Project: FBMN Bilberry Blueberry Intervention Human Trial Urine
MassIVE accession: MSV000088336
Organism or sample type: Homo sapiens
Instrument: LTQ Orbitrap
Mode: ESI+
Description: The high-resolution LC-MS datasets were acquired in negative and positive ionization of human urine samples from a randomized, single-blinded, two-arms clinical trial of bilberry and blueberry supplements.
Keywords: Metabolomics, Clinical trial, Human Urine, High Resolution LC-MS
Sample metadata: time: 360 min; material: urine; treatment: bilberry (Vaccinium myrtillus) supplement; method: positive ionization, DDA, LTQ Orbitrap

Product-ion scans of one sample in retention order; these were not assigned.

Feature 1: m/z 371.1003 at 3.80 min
      Peak       Mass    rel_int
         1    143.033          7
         2    193.011          5
         3    193.050          7
         4    193.081          6
         5    193.109          7
         6    193.128          7
         7    193.167          6
         8    341.309         22
         9    343.113          7
        10    355.069        100

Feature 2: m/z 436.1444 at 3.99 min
      Peak       Mass    rel_int
         1    143.032         18
         2    193.008         16
         3    193.084         16
         4    193.137         10
         5    193.156          9
         6    193.207         11
         7    262.710         13
         8    341.370         50
         9    343.132         16
        10    419.117        100

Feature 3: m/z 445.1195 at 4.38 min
      Peak       Mass    rel_int
         1    143.040         16
         2    191.777         14
         3    193.089          9
         4    193.119         12
         5    193.176         12
         6    193.195         12
         7    193.240         13
         8    341.385         45
         9    343.116         16
        10    429.087        100

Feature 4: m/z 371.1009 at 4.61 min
      Peak       Mass    rel_int
         1    143.029          8
         2    192.998          7
         3    193.035          7
         4    193.090          9
         5    193.132          6
         6    193.153          8
         7    193.228          6
         8    341.375         28
         9    343.113          8
        10    355.069        100

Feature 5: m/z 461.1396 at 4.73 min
      Peak       Mass    rel_int
         1    143.031          7
         2    192.954          6
         3    192.972          7
         4    193.022          7
         5    193.099          6
         6    225.075        100
         7    341.404         21
         8    343.099          7
         9    383.096         27
        10    401.107         75

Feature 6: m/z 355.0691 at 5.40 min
      Peak       Mass    rel_int
         1    143.035         10
         2    191.769          9
         3    193.110         10
         4    193.132         11
         5    266.999         48
         6    268.978         15
         7    278.102         11
         8    285.009        100
         9    341.318          8
        10    341.364         25

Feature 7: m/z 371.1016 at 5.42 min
      Peak       Mass    rel_int
         1    192.989          5
         2    193.067          6
         3    193.155          4
         4    193.236          4
         5    195.010          5
         6    195.065          6
         7    195.101          6
         8    341.379         15
         9    343.122          5
        10    355.069        100

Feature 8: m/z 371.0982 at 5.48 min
      Peak       Mass    rel_int
         1    143.026          7
         2    192.974          6
         3    193.013          5
         4    193.051          5
         5    193.148          4
         6    193.166          6
         7    195.065         52
         8    341.398         18
         9    343.114          6
        10    355.069        100

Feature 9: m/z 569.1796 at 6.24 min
      Peak       Mass    rel_int
         1    193.021          8
         2    193.060          9
         3    193.094          7
         4    193.122          7
         5    193.182          8
         6    341.399         26
         7    343.124          9
         8    393.147        100
         9    467.030         17
        10    474.947          7

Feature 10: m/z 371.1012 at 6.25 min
      Peak       Mass    rel_int
         1    143.022          7
         2    193.085          7
         3    193.159          7
         4    193.223          5
         5    193.245          5
         6    262.713          6
         7    341.373         19
         8    343.135          5
         9    353.172          5
        10    355.069        100

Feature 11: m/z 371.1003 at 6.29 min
      Peak       Mass    rel_int
         1    143.029          6
         2    193.031          6
         3    193.111          7
         4    193.225          7
         5    262.712          7
         6    307.667          6
         7    341.392         23
         8    343.133          6
         9    353.192          5
        10    355.069        100

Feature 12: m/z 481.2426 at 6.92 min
      Peak       Mass    rel_int
         1    191.769          9
         2    192.995          9
         3    193.012          9
         4    193.069          9
         5    193.172          9
         6    193.200          9
         7    305.211        100
         8    341.365         22
         9    341.405         20
        10    467.016         21

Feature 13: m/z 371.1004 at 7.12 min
      Peak       Mass    rel_int
         1    143.042          5
         2    191.781          6
         3    192.961          6
         4    193.002          5
         5    193.043          5
         6    193.153          5
         7    193.231          5
         8    341.388         18
         9    343.107          5
        10    355.069        100

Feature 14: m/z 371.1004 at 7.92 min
      Peak       Mass    rel_int
         1    143.037          9
         2    191.774          7
         3    193.086          5
         4    193.165          7
         5    193.219          6
         6    307.687          4
         7    319.290          4
         8    341.380         21
         9    343.114          6
        10    355.069        100

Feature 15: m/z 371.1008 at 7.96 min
      Peak       Mass    rel_int
         1    143.034          8
         2    193.196          6
         3    193.211          6
         4    193.242         10
         5    307.677          6
         6    341.331          5
         7    341.378         22
         8    343.108          6
         9    353.247         17
        10    355.069        100

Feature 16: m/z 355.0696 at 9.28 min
      Peak       Mass    rel_int
         1    143.037         13
         2    191.773         13
         3    193.058         11
         4    193.094         13
         5    193.214         11
         6    266.998         41
         7    268.978         12
         8    285.009        100
         9    341.413         39
        10    343.115         14

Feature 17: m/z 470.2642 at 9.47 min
      Peak       Mass    rel_int
         1    143.023          6
         2    180.101          4
         3    192.974          5
         4    193.053          6
         5    193.109          4
         6    193.147          4
         7    341.332          3
         8    343.114          6
         9    345.180        100
        10    467.016         10

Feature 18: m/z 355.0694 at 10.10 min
      Peak       Mass    rel_int
         1    143.042         15
         2    191.779         13
         3    193.117         13
         4    266.999         38
         5    268.978         13
         6    285.009        100
         7    313.292         13
         8    331.302         22
         9    341.422         28
        10    343.108         14

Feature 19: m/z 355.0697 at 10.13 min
      Peak       Mass    rel_int
         1    143.041         20
         2    191.777         18
         3    193.080         15
         4    193.116         12
         5    193.160         20
         6    193.249         16
         7    266.999         43
         8    285.009        100
         9    307.698         15
        10    343.117         16

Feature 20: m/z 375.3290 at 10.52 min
      Peak       Mass    rel_int
         1    143.041         14
         2    191.777         10
         3    193.018          8
         4    193.057          9
         5    193.090          9
         6    193.137          9
         7    211.205         22
         8    262.707         10
         9    313.237        100
        10    343.131          9

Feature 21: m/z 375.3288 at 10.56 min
      Peak       Mass    rel_int
         1    143.045         11
         2    191.784          9
         3    193.010         10
         4    193.030          9
         5    193.059          9
         6    193.085         11
         7    193.177          9
         8    211.205         20
         9    313.237        100
        10    343.121         11

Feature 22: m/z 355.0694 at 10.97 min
      Peak       Mass    rel_int
         1    143.039         16
         2    191.775         16
         3    193.084         14
         4    193.177         16
         5    266.998         38
         6    268.977         17
         7    285.009        100
         8    313.293         14
         9    331.302         33
        10    343.117         15

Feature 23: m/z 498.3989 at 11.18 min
      Peak       Mass    rel_int
         1    143.031          7
         2    193.032          5
         3    193.104          6
         4    193.204          4
         5    262.704          5
         6    327.203          5
         7    343.119          6
         8    467.026         10
         9    474.961          5
        10    481.372        100

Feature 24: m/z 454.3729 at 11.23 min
      Peak       Mass    rel_int
         1    143.037         13
         2    193.027         13
         3    193.073         11
         4    193.104         10
         5    193.183         11
         6    193.202         12
         7    343.124         11
         8    353.279         10
         9    363.791         10
        10    437.347        100

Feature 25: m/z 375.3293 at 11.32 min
      Peak       Mass    rel_int
         1    143.040          9
         2    193.029         12
         3    193.159         12
         4    193.176         11
         5    193.215         16
         6    211.206         24
         7    262.716         13
         8    313.237        100
         9    319.291          9
        10    343.143         14

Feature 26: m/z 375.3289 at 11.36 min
      Peak       Mass    rel_int
         1    170.979          8
         2    193.054          9
         3    193.092         15
         4    193.151          8
         5    193.191         10
         6    193.211         11
         7    211.205         21
         8    262.716         10
         9    313.237        100
        10    343.141         13

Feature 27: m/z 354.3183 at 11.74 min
      Peak       Mass    rel_int
         1    143.038         17
         2    193.044         16
         3    193.080         17
         4    193.124         19
         5    262.708         18
         6    274.144         21
         7    285.007         16
         8    313.291         36
         9    331.302        100
        10    343.126         20
